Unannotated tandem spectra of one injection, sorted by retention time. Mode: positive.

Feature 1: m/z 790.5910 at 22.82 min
105.074 ... 43, 117.087 ... 41, 333.253 ... 45, 343.067 ... 40, 396.184 ... 36, 407.341 ... 38
545.334 ... 60, 646.501 ... 46, 677.405 ... 44, 729.383 ... 37, 773.585 ... 93, 774.561 ... 100
775.545 ... 53, 776.536 ... 50

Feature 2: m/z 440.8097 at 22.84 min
106.084 ... 51, 109.060 ... 52, 121.056 ... 47, 133.069 ... 40, 292.064 ... 40, 299.246 ... 40
323.215 ... 41, 324.079 ... 60, 360.300 ... 39, 383.680 ... 69, 425.101 ... 61, 425.336 ... 42
438.287 ... 100, 439.291 ... 48

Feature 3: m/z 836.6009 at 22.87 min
277.190 ... 62, 279.691 ... 86, 300.265 ... 77, 398.195 ... 67, 461.238 ... 74, 472.278 ... 64
481.290 ... 70, 496.281 ... 77, 506.311 ... 76, 605.192 ... 71, 612.506 ... 82, 613.733 ... 76
820.576 ... 100, 821.492 ... 68

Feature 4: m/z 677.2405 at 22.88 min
105.069 ... 23, 316.293 ... 9, 343.104 ... 58, 344.118 ... 18, 353.170 ... 11, 357.126 ... 100
358.128 ... 37, 375.146 ... 9, 416.260 ... 10, 479.300 ... 17, 519.310 ... 15, 540.252 ... 10
675.434 ... 29, 677.233 ... 51

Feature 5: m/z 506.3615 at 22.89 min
117.067 ... 51, 296.120 ... 100, 297.189 ... 65, 308.964 ... 59, 387.131 ... 51, 399.164 ... 49
415.240 ... 60, 441.262 ... 82, 444.318 ... 53, 445.212 ... 64, 451.306 ... 65, 475.203 ... 55
496.397 ... 59, 503.348 ... 52

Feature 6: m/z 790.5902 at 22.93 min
118.093 ... 6, 267.180 ... 6, 291.227 ... 15, 349.256 ... 10, 350.263 ... 11, 353.235 ... 5
465.325 ... 16, 496.282 ... 7, 541.377 ... 6, 755.443 ... 6, 773.551 ... 16, 774.555 ... 25
775.557 ... 12, 790.581 ... 100

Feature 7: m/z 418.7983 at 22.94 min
101.068 ... 9, 103.065 ... 11, 116.062 ... 9, 176.086 ... 13, 259.123 ... 10, 270.074 ... 11
302.103 ... 100, 303.105 ... 11, 304.114 ... 8, 314.097 ... 19, 315.115 ... 9, 344.180 ... 9
383.213 ... 19, 417.217 ... 8

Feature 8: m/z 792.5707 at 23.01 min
117.090 ... 5, 133.082 ... 2, 309.192 ... 3, 316.138 ... 2, 332.196 ... 2, 353.213 ... 2
371.242 ... 2, 467.115 ... 2, 538.359 ... 2, 647.446 ... 3, 775.549 ... 14, 776.542 ... 17
777.554 ... 3, 792.568 ... 100

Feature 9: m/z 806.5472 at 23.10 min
98.021 ... 15, 103.040 ... 25, 323.175 ... 12, 374.106 ... 12, 383.320 ... 18, 413.095 ... 12
476.137 ... 13, 490.275 ... 15, 498.253 ... 14, 522.228 ... 13, 599.134 ... 14, 658.535 ... 12
792.532 ... 12, 806.540 ... 100

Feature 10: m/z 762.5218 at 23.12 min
103.036 ... 12, 117.097 ... 2, 270.020 ... 6, 289.107 ... 3, 313.150 ... 2, 398.144 ... 3
427.239 ... 2, 436.208 ... 4, 444.363 ... 2, 627.336 ... 3, 745.486 ... 10, 746.501 ... 3
748.333 ... 3, 762.520 ... 100

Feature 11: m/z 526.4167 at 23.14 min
126.094 ... 22, 133.095 ... 11, 262.165 ... 11, 308.308 ... 12, 309.094 ... 11, 327.283 ... 12
382.332 ... 62, 475.334 ... 12, 508.416 ... 83, 509.396 ... 76, 510.420 ... 13, 524.379 ... 20
524.529 ... 11, 526.420 ... 100

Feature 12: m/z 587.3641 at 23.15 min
105.071 ... 100, 284.153 ... 13, 321.346 ... 14, 355.194 ... 16, 391.047 ... 16, 399.220 ... 15
411.354 ... 15, 423.228 ... 13, 447.282 ... 15, 505.070 ... 21, 525.301 ... 15, 555.272 ... 17
558.428 ... 19, 585.364 ... 30

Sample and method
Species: Bacteria (unidentified marine isolate)
Instrument: micrOTOF-Q II
Study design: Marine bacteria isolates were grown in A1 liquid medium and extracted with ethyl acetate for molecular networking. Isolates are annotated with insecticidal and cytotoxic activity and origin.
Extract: ethyl acetate
Method: C18 reverse phase, ESI positive, micrOTOF-Q II
Material: bacterial culture extract
Insecticidal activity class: C
Medium: A1 liquid medium
Data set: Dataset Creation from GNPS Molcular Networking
